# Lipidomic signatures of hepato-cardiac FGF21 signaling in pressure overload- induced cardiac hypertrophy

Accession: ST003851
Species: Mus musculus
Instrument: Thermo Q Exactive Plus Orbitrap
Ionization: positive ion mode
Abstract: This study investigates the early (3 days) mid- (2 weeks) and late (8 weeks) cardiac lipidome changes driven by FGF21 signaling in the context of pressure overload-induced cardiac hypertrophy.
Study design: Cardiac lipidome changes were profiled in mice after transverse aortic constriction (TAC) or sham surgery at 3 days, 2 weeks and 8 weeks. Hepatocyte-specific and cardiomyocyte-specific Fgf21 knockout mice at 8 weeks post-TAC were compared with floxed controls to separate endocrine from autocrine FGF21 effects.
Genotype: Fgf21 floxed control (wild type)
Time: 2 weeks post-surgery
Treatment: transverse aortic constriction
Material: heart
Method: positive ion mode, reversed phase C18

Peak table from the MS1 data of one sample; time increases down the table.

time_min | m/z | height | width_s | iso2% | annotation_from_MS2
14.65 | 632.6343 | 3.0e7 | 5 | 10 |
14.65 | 737.7493 | 1.1e7 | 5 | - |
14.65 | 751.7647 | 6.6e6 | 5 | - |
14.65 | 708.6975 | 4.1e6 | 5 | - |
14.65 | 830.6624 | 3.5e6 | 7 | 14 | C47H93NO8P+
14.65 | 709.7179 | 3.1e6 | 5 | - |
14.65 | 672.6255 | 2.2e6 | 6 | - | C42H83NNaO3+
14.68 | 699.5951 | 2.2e6 | 21 | 10 |
14.80 | 812.6483 | 9.0e8 | 7 | 19 |
14.80 | 795.6278 | 4.7e8 | 7 | 16 |
14.80 | 197.0805 | 8.3e7 | 7 | - |
14.80 | 854.7001 | 3.6e7 | 7 | 20 |
14.80 | 840.6844 | 2.4e7 | 7 | 17 |
14.80 | 855.6853 | 1.3e7 | 7 | - |
14.80 | 467.3147 | 1.3e7 | 7 | - |
14.80 | 713.5501 | 1.2e7 | 7 | - |
14.80 | 535.3775 | 1.2e7 | 7 | - |
14.80 | 399.2521 | 1.2e7 | 7 | - |
14.80 | 854.6832 | 1.1e7 | 7 | - |
14.80 | 645.4874 | 1.0e7 | 7 | - |
14.80 | 603.4398 | 1.0e7 | 7 | - |
14.80 | 839.6647 | 8.5e6 | 7 | - |
14.80 | 577.4243 | 8.4e6 | 7 | - |
14.80 | 441.2989 | 8.1e6 | 7 | - |
14.80 | 455.3146 | 7.8e6 | 7 | - |
14.80 | 840.6674 | 7.7e6 | 7 | - |
14.80 | 509.3617 | 7.3e6 | 7 | - |
14.80 | 896.7477 | 7.2e6 | 7 | 26 |
14.80 | 853.6809 | 7.2e6 | 7 | - |
14.80 | 882.7321 | 6.4e6 | 7 | 24 |
14.80 | 671.5028 | 6.1e6 | 7 | - |
14.80 | 523.3774 | 6.0e6 | 7 | - |
14.80 | 1464.9873 | 5.8e6 | 7 | - |
14.80 | 868.7164 | 5.4e6 | 7 | 17 |
14.80 | 591.4400 | 5.4e6 | 7 | - |
14.80 | 237.1116 | 5.3e6 | 7 | - | C13H17O4+
14.80 | 327.3037 | 4.9e6 | 7 | - | C24H39+
14.80 | 597.4876 | 4.9e6 | 10 | - |
14.80 | 259.2414 | 3.7e6 | 7 | - | C19H31+
14.80 | 817.6081 | 3.5e6 | 5 | - |
14.80 | 1447.9609 | 3.2e6 | 10 | - |
14.80 | 826.6681 | 2.8e6 | 7 | - |
14.80 | 763.6012 | 2.2e6 | 7 | - |
14.83 | 647.5033 | 8.2e7 | 10 | 11 |
14.83 | 1497.9767 | 1.3e7 | 8 | 20 |
14.83 | 652.6590 | 3.5e6 | 6 | - | C42H86NO3+
14.87 | 664.6595 | 4.7e6 | 6 | - | Cer 43:1;O2, C43H85NO3 [M+H]+
14.94 | 573.4873 | 1.5e7 | 8 | 7 |
14.94 | 1440.9882 | 1.4e7 | 6 | 40 |
14.94 | 623.5027 | 1.4e7 | 8 | - |
14.94 | 1491.0021 | 1.3e7 | 8 | - |
14.94 | 1423.9614 | 9.1e6 | 6 | 38 |
14.94 | 1473.9744 | 7.7e6 | 8 | - |
14.94 | 1414.9724 | 3.1e6 | 8 | - |
14.94 | 916.7371 | 3.0e6 | 10 | - |
14.94 | 547.4713 | 2.7e6 | 8 | - | C35H63O4+
14.94 | 650.5216 | 2.4e6 | 8 | - |
14.97 | 966.7524 | 3.5e6 | 6 | - | TG 60:13, C63H96O6 [M+NH4]+
15.00 | 599.5026 | 4.4e8 | 8 | 9 |
15.00 | 1467.0032 | 1.9e8 | 8 | 43 |
15.00 | 1449.9773 | 1.3e8 | 8 | 43 |
15.00 | 617.5116 | 3.7e6 | 8 | - |
15.00 | 337.2725 | 3.1e6 | 10 | - | C21H37O3+
15.00 | 1471.9568 | 2.1e6 | 15 | - |
15.04 | 892.7373 | 1.1e7 | 8 | - |
15.07 | 882.7323 | 5.6e7 | 8 | - |
15.07 | 647.5029 | 2.1e7 | 8 | - |
15.07 | 625.5183 | 2.0e7 | 8 | 7 |
15.07 | 942.7531 | 1.5e7 | 6 | - |
15.07 | 1493.0176 | 1.4e7 | 11 | - |
15.07 | 1475.9913 | 1.1e7 | 8 | - |
15.07 | 854.7225 | 6.9e6 | 6 | - | TG 51:6, C54H92O6 [M+NH4]+
15.07 | 942.7301 | 2.4e6 | 6 | - |
15.07 | 984.8010 | 2.2e6 | 6 | - |
15.11 | 992.7685 | 1.2e7 | 8 | - |
15.11 | 878.7224 | 6.6e6 | 8 | - |
15.11 | 764.6757 | 2.2e6 | 8 | - |
15.11 | 904.7376 | 2.0e6 | 8 | - |
15.15 | 866.7222 | 2.4e6 | 19 | - | TG 52:7, C55H92O6 [M+NH4]+
15.18 | 816.7062 | 8.2e6 | 9 | 13 |
15.18 | 1443.0036 | 7.2e6 | 9 | 38 |
15.18 | 573.4872 | 4.7e6 | 9 | - |
15.18 | 1425.9769 | 4.1e6 | 11 | 42 |
15.18 | 623.5023 | 4.1e6 | 15 | - |
15.22 | 601.5162 | 1.4e8 | 11 | 8 |
15.22 | 1469.0183 | 1.1e8 | 11 | 43 |
15.22 | 1451.9920 | 7.3e7 | 8 | 42 |
15.22 | 918.7524 | 3.2e7 | 6 | - |
15.22 | 918.7312 | 5.7e6 | 6 | - |
15.22 | 960.8003 | 3.9e6 | 8 | - |
15.22 | 575.5027 | 3.3e6 | 11 | - |
15.22 | 893.7207 | 2.3e6 | 11 | - |
15.25 | 627.5334 | 3.1e7 | 8 | 10 |
15.25 | 1478.0057 | 1.7e7 | 10 | 46 |
15.25 | 1495.0322 | 1.7e7 | 10 | 29 |
15.25 | 842.7220 | 1.6e7 | 8 | 15 | TG 50:5, C53H92O6 [M+NH4]+
15.25 | 968.7677 | 1.3e7 | 8 | - | TG 60:12, C63H98O6 [M+NH4]+
15.25 | 884.7689 | 2.3e6 | 8 | - |
15.25 | 854.7218 | 2.1e6 | 8 | - |
15.25 | 968.7436 | 2.0e6 | 8 | - |
